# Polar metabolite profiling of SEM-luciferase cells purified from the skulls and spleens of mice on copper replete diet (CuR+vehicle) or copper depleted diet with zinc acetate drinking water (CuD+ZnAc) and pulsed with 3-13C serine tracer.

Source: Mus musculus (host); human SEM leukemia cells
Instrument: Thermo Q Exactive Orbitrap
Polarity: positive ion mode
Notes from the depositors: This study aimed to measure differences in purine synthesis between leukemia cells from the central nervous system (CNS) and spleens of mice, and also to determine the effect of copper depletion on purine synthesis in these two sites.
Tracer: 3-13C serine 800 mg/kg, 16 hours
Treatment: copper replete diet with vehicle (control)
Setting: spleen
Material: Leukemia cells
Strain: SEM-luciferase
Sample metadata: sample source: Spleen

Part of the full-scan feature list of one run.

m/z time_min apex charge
629.093 8.64 5.8e5 -
91.713 8.64 4.5e5 -
381.038 8.64 3.7e5 -
75.031 8.64 3.2e5 -
118.061 8.66 1.3e6 -
131.046 8.66 9.0e5 -
353.092 8.66 5.5e5 -
82.065 8.66 3.6e5 -
520.082 8.68 1.2e6 -
331.031 8.68 9.1e5 -
136.063 8.68 7.7e5 -
353.079 8.68 6.1e5 -
146.165 8.68 5.2e5 -
107.053 8.68 4.0e5 -
394.331 8.68 3.5e5 -
105.113 8.69 1.3e6 -
104.078 8.69 1.2e6 -
538.101 8.69 1.2e6 -
184.139 8.69 1.1e6 -
484.073 8.69 8.9e5 -
172.079 8.69 7.0e5 -
331.040 8.69 6.2e5 -
584.112 8.69 5.6e5 -
623.114 8.69 5.5e5 -
272.164 8.69 5.5e5 -
166.026 8.69 5.1e5 -
156.042 8.69 4.7e5 -
187.080 8.69 3.9e5 -
338.037 8.69 3.9e5 -
184.007 8.71 9.9e5 -
681.166 8.71 7.8e5 -
514.078 8.71 6.2e5 -
227.099 8.71 3.8e5 -
420.309 8.71 3.2e5 -
86.096 8.73 7.0e5 -
552.071 8.73 4.8e5 -
91.713 8.73 4.0e5 -
425.022 8.73 3.8e5 -
106.113 8.75 1.1e6 -
110.057 8.75 1.0e6 -
713.156 8.75 6.6e5 -
98.984 8.77 1.1e6 -
148.079 8.77 8.8e5 -
109.076 8.77 3.6e5 -
242.122 8.79 1.2e6 -
184.086 8.79 9.1e5 -
444.307 8.79 5.8e5 -
664.082 8.79 4.6e5 -
441.150 8.79 4.2e5 -
217.058 8.79 3.4e5 -
389.102 8.81 1.2e6 -
453.075 8.81 5.9e5 -
363.170 8.81 5.0e5 -
570.091 8.81 4.6e5 -
220.078 8.81 4.1e5 -
393.083 8.81 2.3e5 -
140.126 8.83 9.1e5 -
410.051 8.83 7.8e5 -
412.091 8.83 7.4e5 -
819.098 8.83 6.4e5 -
184.091 8.83 5.5e5 -
148.073 8.83 5.4e5 -
620.403 8.83 4.8e5 -
98.060 8.83 3.4e5 -
115.050 8.83 3.4e5 -
260.019 8.83 3.4e5 -
391.139 8.85 8.1e5 -
254.013 8.85 6.9e5 -
538.010 8.85 5.6e5 -
742.073 8.85 5.2e5 -
664.427 8.85 4.6e5 -
485.100 8.85 4.4e5 -
359.153 8.85 4.0e5 -
758.537 8.85 3.2e5 -
300.190 8.85 3.1e5 -
630.050 8.87 1.1e6 -
345.089 8.87 9.6e5 -
157.060 8.87 7.6e5 -
159.083 8.87 5.1e5 -
111.055 8.87 5.1e5 -
244.159 8.87 4.5e5 -
234.152 8.87 3.8e5 -
130.097 8.87 3.7e5 -
117.073 8.87 3.4e5 -
420.035 8.87 3.2e5 -
303.056 8.87 2.2e5 -
324.032 8.89 4.7e5 -
182.081 8.89 2.8e5 -
148.113 8.89 2.4e5 -
178.008 8.89 2.3e5 -
239.134 8.89 1.9e5 -
177.100 8.90 1.3e6 -
347.001 8.90 1.2e6 -
691.104 8.90 1.1e6 -
70.065 8.90 1.0e6 -
477.052 8.90 7.9e5 -
401.129 8.90 7.2e5 -
839.119 8.90 2.9e5 -
157.079 8.90 2.4e5 -
92.046 8.90 2.2e5 -
160.073 8.92 7.6e5 -
141.065 8.92 7.1e5 -
722.092 8.92 6.4e5 -
81.044 8.92 5.6e5 -
405.176 8.92 4.9e5 -
274.061 8.92 4.8e5 -
76.459 8.92 4.7e5 -
133.097 8.92 4.1e5 -
158.092 8.92 3.9e5 -
903.164 8.92 3.9e5 -
114.054 8.94 9.5e5 -
180.086 8.94 8.1e5 -
176.111 8.94 6.3e5 -
459.046 8.94 3.7e5 -
76.457 8.94 3.5e5 -
214.089 8.94 3.2e5 -
300.081 8.94 2.7e5 -
80.013 8.94 2.0e5 -
529.013 8.96 1.1e6 -
542.992 8.96 1.1e6 -
505.008 8.96 1.1e6 -
70.065 8.96 8.1e5 -
299.089 8.96 8.1e5 -
504.989 8.96 7.3e5 -
563.088 8.96 5.9e5 -
482.376 8.96 5.9e5 -
806.094 8.96 5.4e5 -
126.266 8.96 4.4e5 -
504.739 8.96 2.8e5 -
530.020 8.98 7.6e5 -
505.089 8.98 7.4e5 -
200.102 8.98 6.8e5 -
504.978 8.98 4.7e5 -
340.972 8.98 4.2e5 -
174.075 8.98 3.4e5 -
505.338 8.98 3.0e5 -
354.320 8.98 2.8e5 -
860.047 9.00 4.0e5 -
168.157 9.00 2.9e5 -
136.021 9.00 2.0e5 -
104.118 9.00 1.9e5 -
510.035 9.02 1.0e6 -
613.126 9.02 8.8e5 -
105.113 9.02 7.1e5 -
272.993 9.02 6.0e5 -
454.093 9.02 5.9e5 -
430.012 9.02 5.1e5 -
307.067 9.02 5.0e5 -
504.733 9.02 3.8e5 -
526.398 9.02 3.4e5 -
561.048 9.02 3.1e5 -
850.042 9.02 2.7e5 -
96.044 9.02 2.6e5 -
517.991 9.02 2.1e5 -
128.143 9.02 1.9e5 -
306.047 9.04 1.1e6 -
376.007 9.04 8.8e5 -
538.044 9.04 7.3e5 -
677.050 9.04 6.7e5 -
359.994 9.04 6.6e5 -
148.053 9.04 6.1e5 -
488.329 9.04 5.9e5 -
437.067 9.04 5.8e5 -
284.043 9.04 4.4e5 -
543.994 9.04 4.0e5 -
210.194 9.04 3.0e5 -
89.107 9.04 2.8e5 -
411.355 9.04 2.2e5 -
859.045 9.06 1.2e6 -
392.965 9.06 5.1e5 -
502.036 9.06 3.2e5 -
482.169 9.06 3.2e5 -
328.111 9.06 3.1e5 -
811.573 9.06 3.1e5 -
177.032 9.06 2.7e5 -
196.006 9.06 2.5e5 -
191.044 9.06 2.1e5 -
200.183 9.06 2.0e5 -
560.045 9.08 1.1e6 -
230.061 9.08 9.4e5 -
861.042 9.08 7.9e5 1
576.377 9.08 5.1e5 -
321.079 9.08 4.5e5 -
699.030 9.08 3.7e5 -
196.060 9.08 3.6e5 -
271.096 9.08 3.6e5 -
298.024 9.08 3.2e5 -
366.997 9.08 3.2e5 -
133.079 9.08 2.9e5 -
463.063 9.08 2.8e5 -
354.972 9.08 2.8e5 -
438.196 9.08 2.4e5 -
548.973 9.08 2.4e5 -
198.184 9.08 1.7e5 -
158.081 9.08 1.5e5 -
378.050 9.10 9.3e5 -
155.010 9.10 4.3e5 -
540.040 9.10 3.8e5 -
542.039 9.10 3.6e5 -
86.060 9.10 2.9e5 -
548.999 9.10 2.6e5 -
358.106 9.10 2.5e5 -
312.103 9.10 2.3e5 -
734.536 9.10 2.1e5 -
403.967 9.10 2.0e5 -
865.043 9.10 1.5e5 -
530.988 9.11 6.4e5 -
532.351 9.11 5.6e5 -
190.047 9.11 5.1e5 -
302.052 9.11 3.9e5 -
394.961 9.11 3.3e5 -
347.056 9.11 3.3e5 -
250.992 9.11 2.9e5 -
144.157 9.11 2.5e5 -
302.008 9.11 2.3e5 -
621.406 9.11 2.2e5 -
156.149 9.11 2.1e5 -
142.122 9.11 1.8e5 -
376.974 9.13 8.1e5 -
390.968 9.13 6.3e5 -
761.556 9.13 5.4e5 -
378.971 9.13 5.3e5 -
321.040 9.13 4.6e5 -
214.046 9.13 3.6e5 -
164.055 9.13 3.6e5 -
214.069 9.13 3.1e5 -
356.071 9.13 3.0e5 -
380.970 9.13 2.7e5 -
260.068 9.13 1.7e5 -
218.063 9.13 1.6e5 -
358.352 9.13 1.5e5 -
76.039 9.15 1.1e6 -
360.133 9.15 3.4e5 -
603.052 9.15 2.5e5 -
135.101 9.15 2.5e5 -
264.040 9.15 2.0e5 -
269.092 9.17 1.2e6 -
432.051 9.17 8.2e5 -
331.040 9.17 5.9e5 -
412.368 9.17 5.4e5 -
428.360 9.17 4.3e5 -
309.117 9.17 3.6e5 -
216.982 9.17 3.4e5 -
184.056 9.17 3.2e5 -
119.085 9.17 3.0e5 -
461.332 9.17 2.9e5 -
272.010 9.17 2.6e5 -
164.073 9.17 2.5e5 -
273.992 9.17 2.4e5 -
290.019 9.17 2.3e5 -
146.044 9.17 2.1e5 -
118.049 9.17 1.5e5 -
238.088 9.19 4.7e5 -
829.074 9.19 3.8e5 -
285.085 9.19 2.7e5 -
426.346 9.19 2.2e5 -
209.152 9.19 2.0e5 -
150.026 9.19 1.9e5 -
159.079 9.19 1.9e5 -
249.102 9.19 1.6e5 -
198.036 9.21 1.1e6 -
216.045 9.21 4.6e5 -
453.029 9.21 3.4e5 -
157.080 9.21 1.9e5 -
270.093 9.23 5.8e5 -
445.357 9.23 5.4e5 -
330.032 9.23 5.1e5 -
458.055 9.23 4.2e5 -
394.331 9.23 3.8e5 -
681.451 9.23 2.6e5 -
132.101 9.23 2.4e5 -
198.075 9.23 2.2e5 -
428.115 9.23 1.7e5 -
755.078 9.23 1.5e5 -
97.028 9.25 8.6e5 -
349.999 9.25 6.9e5 -
352.305 9.25 5.2e5 -
788.583 9.25 4.8e5 -
511.064 9.25 4.4e5 -
393.083 9.25 4.2e5 -
932.069 9.25 4.2e5 -
363.037 9.25 3.5e5 -
249.057 9.25 2.6e5 -
297.123 9.25 2.4e5 -
519.005 9.25 2.3e5 -
154.049 9.25 2.2e5 -
166.026 9.25 1.7e5 -
251.179 9.25 1.5e5 -
497.027 9.27 1.0e6 -
302.075 9.27 5.8e5 -
600.016 9.27 5.0e5 -
205.080 9.27 4.9e5 -
508.076 9.27 4.2e5 -
172.071 9.27 2.9e5 -
174.997 9.27 2.5e5 -
190.070 9.27 2.0e5 -
472.101 9.27 2.0e5 -
812.582 9.27 1.6e5 -
752.041 9.29 1.4e6 1
457.278 9.29 1.2e6 -
160.060 9.29 1.2e6 -
467.988 9.29 5.3e5 -
342.054 9.29 4.7e5 -
460.177 9.29 3.2e5 -
472.067 9.29 3.0e5 -
227.063 9.29 2.7e5 -
210.194 9.29 2.7e5 -
626.005 9.29 2.3e5 -
708.480 9.29 2.1e5 -
216.083 9.29 2.1e5 -
320.095 9.29 2.1e5 -
665.431 9.29 1.9e5 -
845.411 9.29 1.7e5 -
157.060 9.29 1.4e5 -
296.053 9.31 8.7e5 -
114.066 9.31 7.0e5 -
213.014 9.31 5.7e5 -
257.092 9.31 5.7e5 -
235.052 9.31 4.5e5 -
158.044 9.31 3.3e5 -
663.419 9.31 2.9e5 -
253.061 9.31 2.7e5 -
184.096 9.31 2.5e5 -
162.112 9.31 2.2e5 -
185.091 9.31 2.1e5 -
71.938 9.31 1.6e5 -
723.480 9.31 1.6e5 -
97.028 9.32 9.8e5 -
253.098 9.32 8.7e5 -
182.164 9.32 4.5e5 -
246.110 9.32 4.1e5 -
427.987 9.32 3.1e5 -
260.107 9.32 2.6e5 -
204.121 9.32 1.9e5 -
103.058 9.32 1.9e5 -
112.095 9.32 1.8e5 -
611.069 9.34 1.3e6 1
509.010 9.34 8.5e5 1
315.048 9.34 6.2e5 -
278.078 9.34 5.5e5 -
446.069 9.34 4.9e5 -
755.110 9.34 4.3e5 -
471.972 9.34 2.9e5 -
775.068 9.34 2.6e5 -
780.071 9.34 2.3e5 -
128.034 9.34 2.1e5 -
156.987 9.34 1.8e5 -
791.123 9.36 7.0e5 1
131.162 9.36 6.0e5 -
877.010 9.36 5.1e5 1
244.052 9.36 5.1e5 -
465.964 9.36 5.0e5 -
192.032 9.36 4.8e5 -
310.101 9.36 4.4e5 -
639.038 9.36 4.3e5 -
336.312 9.36 3.6e5 -
932.100 9.36 3.2e5 -
232.077 9.36 3.1e5 -
273.246 9.36 2.2e5 -
96.044 9.36 2.1e5 -
71.939 9.36 2.1e5 -
236.994 9.36 2.1e5 -
159.148 9.36 2.0e5 -
156.065 9.36 1.8e5 -
395.087 9.36 1.7e5 -
107.008 9.36 1.6e5 -
361.100 9.36 1.5e5 -
133.079 9.36 1.4e5 -
260.045 9.38 1.1e6 -
660.009 9.38 5.1e5 1
844.407 9.38 4.3e5 -
789.588 9.38 4.3e5 -
257.036 9.38 4.0e5 -
646.010 9.38 3.5e5 -
370.033 9.38 3.5e5 -
307.054 9.38 3.0e5 -
285.085 9.38 2.9e5 -
380.149 9.38 2.9e5 -
296.086 9.38 2.6e5 -
87.091 9.38 2.2e5 -
198.184 9.38 2.0e5 -
290.231 9.38 1.9e5 -
782.537 9.38 1.9e5 -
680.447 9.40 4.5e5 -
411.142 9.40 3.7e5 -
652.018 9.40 3.0e5 -
832.008 9.40 2.7e5 -
450.982 9.40 2.4e5 -
226.068 9.40 2.2e5 -
168.065 9.42 9.6e5 -
722.477 9.42 7.1e5 -
174.039 9.42 4.2e5 -
255.003 9.42 3.2e5 -
190.107 9.42 2.1e5 -
191.065 9.44 1.0e6 -
626.085 9.44 7.0e5 1
255.058 9.44 6.3e5 -
424.066 9.44 5.5e5 -
402.066 9.44 4.5e5 -
572.034 9.44 3.4e5 -
